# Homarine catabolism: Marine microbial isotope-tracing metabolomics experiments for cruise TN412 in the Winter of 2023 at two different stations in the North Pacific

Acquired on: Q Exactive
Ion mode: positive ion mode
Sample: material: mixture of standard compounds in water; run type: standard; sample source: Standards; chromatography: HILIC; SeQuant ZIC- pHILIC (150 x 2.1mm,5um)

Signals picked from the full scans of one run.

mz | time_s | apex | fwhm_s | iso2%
98.072 | 707 | 8.6e5 | 4 | -
112.087 | 707 | 5.2e5 | 4 | -
101.071 | 707 | 4.6e5 | 4 | -
97.077 | 707 | 3.4e5 | 4 | -
110.072 | 707 | 2.9e5 | 6 | -
140.082 | 707 | 2.8e5 | 4 | -
143.082 | 707 | 2.6e5 | 4 | -
137.082 | 707 | 2.5e5 | 4 | -
120.066 | 708 | 4.4e6 | 15 | 4
94.046 | 714 | 7.5e5 | 122 | -
73.077 | 715 | 5.8e6 | 4 | -
98.072 | 715 | 3.9e6 | 4 | -
112.087 | 715 | 2.7e6 | 4 | -
101.071 | 715 | 2.3e6 | 4 | -
97.077 | 715 | 1.8e6 | 4 | -
140.082 | 715 | 1.2e6 | 4 | -
110.072 | 715 | 1.2e6 | 4 | -
137.082 | 715 | 1.1e6 | 4 | -
143.082 | 715 | 1.1e6 | 4 | -
124.087 | 715 | 1.0e6 | 4 | -
132.102 | 715 | 8.1e5 | 4 | -
123.067 | 715 | 7.7e5 | 4 | -
122.072 | 715 | 7.6e5 | 4 | -
126.066 | 715 | 7.5e5 | 4 | -
84.056 | 715 | 6.5e5 | 4 | -
117.066 | 715 | 6.2e5 | 4 | -
85.077 | 715 | 6.0e5 | 4 | -
136.087 | 715 | 6.0e5 | 4 | -
146.118 | 715 | 5.9e5 | 4 | -
95.061 | 715 | 5.4e5 | 4 | -
87.092 | 715 | 5.3e5 | 4 | -
113.071 | 715 | 4.8e5 | 4 | -
99.056 | 715 | 4.5e5 | 4 | -
149.082 | 715 | 4.2e5 | 5 | -
156.077 | 715 | 4.1e5 | 6 | -
162.076 | 715 | 4.0e5 | 4 | -
112.051 | 715 | 3.9e5 | 4 | -
125.082 | 715 | 3.9e5 | 4 | -
128.082 | 715 | 3.8e5 | 4 | -
138.066 | 715 | 3.7e5 | 7 | -
125.071 | 715 | 3.7e5 | 4 | -
111.092 | 715 | 3.4e5 | 8 | -
115.087 | 715 | 3.4e5 | 6 | -
150.078 | 715 | 3.2e5 | 5 | -
61.040 | 715 | 3.2e5 | 12 | -
89.072 | 715 | 3.2e5 | 4 | -
166.098 | 715 | 3.1e5 | 4 | -
127.087 | 715 | 2.9e5 | 4 | -
100.040 | 715 | 2.7e5 | 4 | -
111.056 | 715 | 2.6e5 | 4 | -
165.114 | 715 | 2.5e5 | 5 | -
153.077 | 715 | 2.4e5 | 6 | -
142.061 | 715 | 2.4e5 | 4 | -
114.092 | 720 | 3.9e5 | 66 | -
664.117 | 731 | 1.2e6 | 14 | 6
332.562 | 731 | 7.0e5 | 13 | -
92.037 | 731 | 5.3e5 | 99 | -
123.056 | 732 | 4.6e5 | 17 | -
90.056 | 734 | 4.7e6 | 10 | -
88.040 | 734 | 4.9e5 | 10 | -
148.061 | 734 | 4.9e6 | 10 | 1
348.071 | 734 | 1.4e6 | 13 | -
156.033 | 735 | 1.8e6 | 16 | -
82.538 | 736 | 2.6e5 | 110 | -
86.061 | 738 | 3.1e6 | 11 | -
110.072 | 738 | 2.4e5 | 16 | -
104.071 | 739 | 1.7e7 | 11 | -
227.114 | 739 | 3.8e6 | 14 | 1
87.045 | 739 | 3.1e6 | 11 | -
69.034 | 739 | 4.9e5 | 10 | -
354.051 | 739 | 2.6e5 | 12 | -
172.061 | 745 | 9.4e5 | 10 | -
73.077 | 745 | 3.9e5 | 4 | -
112.087 | 745 | 2.6e5 | 4 | -
190.071 | 746 | 7.5e6 | 10 | 1
130.050 | 746 | 4.8e6 | 10 | -
84.045 | 746 | 1.3e6 | 10 | -
62.061 | 747 | 5.8e5 | 198 | -
154.017 | 751 | 4.1e5 | 11 | -
140.038 | 756 | 1.2e6 | 14 | 4
144.066 | 767 | 1.3e6 | 10 | -
162.076 | 768 | 3.7e6 | 9 | -
98.061 | 768 | 3.3e5 | 9 | -
73.077 | 770 | 1.2e6 | 4 | -
98.072 | 770 | 7.8e5 | 4 | -
112.087 | 770 | 4.6e5 | 4 | -
101.071 | 770 | 3.4e5 | 4 | -
97.077 | 770 | 3.2e5 | 4 | -
110.072 | 770 | 2.7e5 | 4 | -
183.029 | 773 | 2.6e5 | 748 | -
73.077 | 777 | 4.0e6 | 4 | -
98.072 | 777 | 2.7e6 | 4 | -
112.087 | 777 | 2.3e6 | 4 | -
97.077 | 777 | 1.5e6 | 4 | -
101.071 | 777 | 1.2e6 | 4 | -
137.082 | 777 | 1.1e6 | 4 | -
140.082 | 777 | 1.0e6 | 4 | -
110.072 | 777 | 1.0e6 | 4 | -
124.087 | 777 | 9.0e5 | 4 | -
102.067 | 777 | 7.9e5 | 7 | -
122.072 | 777 | 7.0e5 | 4 | -
126.066 | 777 | 6.8e5 | 4 | -
123.067 | 777 | 6.7e5 | 4 | -
132.102 | 777 | 6.3e5 | 5 | -
117.066 | 777 | 4.8e5 | 4 | -
85.077 | 777 | 4.7e5 | 4 | -
95.061 | 777 | 4.4e5 | 4 | -
146.118 | 777 | 4.2e5 | 6 | -
75.056 | 777 | 4.2e5 | 122 | -
150.078 | 777 | 4.2e5 | 9 | -
84.056 | 777 | 3.9e5 | 4 | -
113.071 | 777 | 3.8e5 | 4 | -
125.071 | 777 | 3.6e5 | 4 | -
99.056 | 777 | 3.6e5 | 4 | -
112.051 | 777 | 3.3e5 | 4 | -
125.082 | 777 | 3.3e5 | 4 | -
138.066 | 777 | 3.2e5 | 5 | -
166.098 | 777 | 3.1e5 | 5 | -
190.108 | 777 | 2.9e5 | 4 | -
111.056 | 777 | 2.4e5 | 4 | -
176.055 | 778 | 5.2e6 | 9 | 1
158.045 | 778 | 1.9e6 | 9 | -
84.045 | 778 | 5.2e5 | 9 | -
76.040 | 778 | 4.2e5 | 9 | -
62.061 | 780 | 4.9e5 | 19 | -
360.150 | 784 | 9.0e5 | 12 | 3
98.985 | 788 | 4.1e5 | 13 | -
173.021 | 788 | 2.8e5 | 12 | -
112.087 | 791 | 2.4e5 | 4 | -
82.538 | 793 | 2.9e5 | 47 | -
608.090 | 794 | 5.4e5 | 12 | -
140.004 | 794 | 2.4e5 | 63 | -
61.040 | 795 | 3.1e5 | 115 | -
94.029 | 797 | 5.1e5 | 6 | -
168.029 | 798 | 1.3e7 | 14 | 1
163.050 | 798 | 8.2e5 | 14 | -
94.029 | 799 | 5.3e5 | 7 | -
62.061 | 799 | 5.0e5 | 20 | -
170.012 | 802 | 8.4e5 | 10 | 4
124.007 | 802 | 2.9e5 | 10 | -
88.076 | 807 | 2.6e5 | 12 | -
83.061 | 810 | 4.0e5 | 38 | -
74.097 | 810 | 1.1e6 | 284 | -
104.071 | 814 | 4.6e5 | 8 | -
62.061 | 816 | 4.4e5 | 16 | -
92.037 | 818 | 4.2e5 | 13 | -
223.075 | 819 | 6.2e5 | 12 | 5
104.071 | 823 | 4.8e5 | 9 | -
82.538 | 825 | 3.2e5 | 33 | -
104.071 | 834 | 4.9e5 | 28 | -
62.061 | 835 | 4.4e5 | 15 | -
140.004 | 837 | 2.6e5 | 49 | -
98.072 | 839 | 2.4e5 | 11 | -
92.037 | 844 | 4.2e5 | 84 | -
82.538 | 845 | 3.1e5 | 19 | -
62.061 | 848 | 4.2e5 | 24 | -
83.061 | 851 | 3.9e5 | 34 | -
584.090 | 852 | 4.5e5 | 13 | 8
405.010 | 852 | 2.7e5 | 11 | -
98.072 | 853 | 4.9e5 | 6 | -
73.077 | 853 | 4.7e5 | 4 | -
112.087 | 853 | 2.9e5 | 4 | -
75.056 | 865 | 2.5e5 | 26 | -
104.071 | 866 | 4.6e5 | 32 | -
140.004 | 867 | 2.8e5 | 76 | -
104.107 | 870 | 5.9e6 | 20 | -
364.066 | 870 | 4.3e5 | 14 | -
239.022 | 871 | 3.0e5 | 172 | -
82.538 | 873 | 3.6e5 | 8 | -
83.061 | 877 | 3.9e5 | 39 | -
164.067 | 881 | 3.5e6 | 775 | 15
292.985 | 881 | 3.0e5 | 11 | 41
75.056 | 881 | 2.5e5 | 8 | -
73.077 | 883 | 3.1e5 | 3 | -
82.538 | 885 | 3.6e5 | 11 | -
310.062 | 887 | 5.7e5 | 29 | -
60.082 | 887 | 1.6e6 | 28 | -
104.071 | 896 | 3.9e5 | 6 | -
613.160 | 906 | 3.1e5 | 14 | 16
104.071 | 907 | 3.9e5 | 29 | -
75.056 | 907 | 2.4e5 | 16 | -
62.061 | 908 | 4.1e5 | 87 | -
82.538 | 908 | 3.4e5 | 32 | -
61.040 | 908 | 3.3e5 | 20 | -
691.103 | 910 | 2.6e5 | 15 | 6
202.997 | 917 | 3.8e5 | 18 | -
88.076 | 918 | 2.5e5 | 155 | -
61.040 | 924 | 3.9e5 | 16 | -
84.012 | 925 | 3.1e5 | 262 | -
92.037 | 925 | 4.1e5 | 26 | -
104.071 | 930 | 3.9e5 | 16 | -
114.092 | 931 | 4.3e5 | 168 | -
114.092 | 939 | 3.9e5 | 6 | -
140.004 | 940 | 2.6e5 | 44 | -
83.061 | 941 | 3.3e5 | 69 | -
75.056 | 941 | 2.6e5 | 36 | -
98.072 | 944 | 2.5e5 | 111 | -
61.040 | 946 | 3.6e5 | 26 | -
92.037 | 946 | 3.4e5 | 33 | -
94.046 | 956 | 9.5e5 | 715 | -
